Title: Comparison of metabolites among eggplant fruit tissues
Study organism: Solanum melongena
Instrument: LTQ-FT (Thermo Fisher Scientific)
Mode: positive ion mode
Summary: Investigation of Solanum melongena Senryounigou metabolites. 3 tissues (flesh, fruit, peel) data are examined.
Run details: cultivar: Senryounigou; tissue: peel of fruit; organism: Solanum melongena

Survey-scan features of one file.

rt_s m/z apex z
1075 504.270 2.2e5 1
1075 504.253 3.0e4 1
1075 252.131 1.0e4 -
1075 252.133 5.8e3 -
1075 829.199 5.1e3 -
1077 504.298 4.7e3 -
1081 1408.502 1.5e4 1
1081 470.229 1.3e4 -
1083 695.748 1.3e4 2
1088 707.182 1.7e4 1
1088 1436.498 5.7e3 1
1088 724.209 5.6e3 -
1091 709.745 1.4e4 2
1094 1213.374 1.3e4 1
1094 472.245 1.1e4 -
1099 919.279 7.5e4 1
1099 502.255 3.6e4 1
1099 459.627 2.2e4 2
1099 954.288 9.2e3 -
1099 921.231 9.0e3 1
1099 459.585 7.2e3 2
1099 459.639 6.5e3 2
1099 920.121 6.0e3 -
1099 459.634 5.9e3 2
1099 306.415 4.6e3 -
1101 919.249 6.3e5 1
1101 459.612 3.3e4 2
1101 459.619 2.9e4 2
1101 1387.378 1.4e4 2
1101 459.593 1.1e4 2
1101 459.600 7.2e3 2
1101 822.308 6.9e3 -
1101 459.606 6.8e3 2
1101 306.418 5.8e3 -
1101 306.409 5.5e3 3
1101 306.406 5.1e3 3
1106 472.245 5.2e4 -
1106 235.180 1.3e4 1
1106 1406.484 8.2e3 1
1110 1157.385 1.0e4 1
1112 709.745 7.1e3 -
1114 235.180 1.1e4 -
1114 689.318 5.5e3 1
1117 937.262 3.1e4 1
1117 937.204 5.1e3 -
1119 473.165 9.7e3 1
1119 235.181 9.6e3 -
1119 490.192 4.7e3 -
1124 1229.406 1.4e4 -
1124 1213.374 5.0e3 1
1126 1227.390 1.6e4 1
1131 499.255 5.0e3 -
1133 1155.370 4.3e4 1
1133 1181.349 1.5e4 1
1133 903.257 9.9e3 1
1133 754.289 8.1e3 -
1136 562.277 6.1e3 -
1143 1227.390 4.0e4 1
1143 1069.362 9.3e3 3
1143 406.097 8.1e3 -
1143 693.350 7.7e3 -
1143 406.106 7.2e3 -
1143 1228.349 4.7e3 -
1145 406.113 5.9e4 1
1145 695.366 5.6e4 1
1145 406.102 1.1e4 -
1145 235.180 1.1e4 -
1145 406.120 9.7e3 -
1149 803.204 8.4e3 1
1151 617.235 9.1e3 -
1151 965.259 7.9e3 -
1167 709.745 6.7e3 -
1170 1215.391 8.1e3 -
1170 339.108 8.0e3 -
1172 680.743 2.3e4 2
1172 1378.492 1.6e4 1
1175 725.378 1.2e4 -
1175 1377.480 4.3e3 -
1177 235.180 1.3e4 -
1183 1299.330 1.2e4 1
1183 1376.476 7.1e3 -
1185 1450.513 7.1e3 -
1188 709.746 7.0e3 -
1196 1227.390 1.8e4 1
1201 456.187 1.5e4 -
1201 707.181 4.9e3 1
1204 1213.376 1.9e4 1
1204 1229.406 1.3e4 1
1204 369.118 1.2e4 -
1204 1132.861 4.9e3 2
1214 709.746 4.0e4 2
1214 1450.514 1.1e4 1
1217 1241.322 1.0e4 1
1222 1299.330 3.4e4 1
1222 235.180 1.3e4 -
1222 1348.381 8.6e3 1
1222 1299.396 4.9e3 -
1222 1299.278 4.4e3 -
1225 570.318 7.6e3 -
1225 1169.386 5.3e3 -
1225 571.322 4.9e3 -
1225 1299.214 4.6e3 -
1227 235.181 1.3e4 -
1230 1183.874 5.0e3 2
1232 709.746 2.1e4 2
1235 1436.500 1.2e4 1
1238 1227.391 3.7e4 1
1238 1169.371 7.0e3 -
1242 600.328 1.1e4 1
1245 1161.863 4.8e3 2
1256 1299.329 1.9e4 1
1258 595.166 4.7e4 1
1258 680.743 1.4e4 2
1258 595.142 7.0e3 -
1263 1450.511 3.8e4 1
1263 709.746 2.8e4 2
1263 725.760 1.2e4 2
1263 1450.368 5.9e3 -
1267 235.180 1.3e4 1
1267 1168.871 8.8e3 2
1278 517.135 7.4e3 -
1281 470.203 1.1e4 -
1292 380.032 9.2e3 -
1294 1197.871 1.0e4 2
1300 235.180 1.3e4 -
1302 1214.422 1.8e4 1
1307 1299.330 5.2e3 -
1323 235.180 1.5e4 -
1326 517.134 1.5e5 1
1326 1033.262 1.5e4 1
1326 1050.288 1.3e4 1
1326 258.565 8.8e3 -
1328 499.123 1.4e4 1
1328 258.563 6.1e3 -
1343 811.419 6.6e3 -
1351 1047.538 3.7e4 1
1351 1082.576 6.7e3 -
1351 1047.466 4.6e3 -
1354 773.193 1.5e4 -
1366 1032.517 4.6e4 1
1366 235.180 1.5e4 -
1366 1067.082 8.6e3 2
1366 1068.587 6.1e3 -
1366 1066.508 5.2e3 1
1368 1031.544 6.7e5 1
1368 1031.580 1.0e5 1
1368 515.764 3.2e4 2
1368 515.755 3.2e4 2
1368 515.774 2.3e4 2
1368 378.035 1.4e4 1
1368 515.792 1.1e4 2
1368 343.849 1.0e4 -
1368 885.485 9.3e3 1
1368 1031.336 9.1e3 3
1368 515.729 7.2e3 2
1368 1032.690 7.0e3 -
1368 343.853 6.5e3 -
1368 515.739 5.9e3 2
1368 343.837 5.4e3 3
1368 516.281 5.1e3 -
1368 1031.232 4.9e3 2
1368 343.833 4.8e3 3
1368 739.427 4.6e3 -
1368 1031.268 4.5e3 2
1368 515.720 4.5e3 2
1368 1032.724 4.4e3 -
1368 515.786 4.3e3 -
1368 343.845 4.2e3 -
1370 516.272 6.0e3 -
1370 457.207 5.1e3 -
1371 1066.580 2.9e4 -
1386 376.038 1.7e4 -
1386 235.181 1.3e4 1
1391 1137.571 7.3e3 -
1391 1139.655 7.3e3 -
1399 380.032 9.5e3 -
1399 885.485 8.8e3 1
1401 235.180 1.4e4 -
1404 372.516 5.3e3 -
1404 559.272 4.5e3 -
1406 1117.544 4.9e5 1
1406 1118.046 9.1e4 1
1406 1117.589 7.7e4 1
1406 1117.629 6.9e4 1
1406 558.753 2.7e4 2
1406 558.763 2.2e4 2
1406 558.774 1.4e4 2
1406 1153.082 8.4e3 2
1406 1117.341 7.9e3 3
1406 1118.395 7.8e3 -
1406 1134.571 6.8e3 1
1406 558.795 6.1e3 -
1406 372.518 5.5e3 -
1406 558.782 5.4e3 2
1406 558.722 5.2e3 2
1406 372.502 5.0e3 -
1406 558.734 4.7e3 2
1406 1119.689 4.7e3 1
1408 1126.055 6.4e3 2
1410 1152.581 2.5e4 -
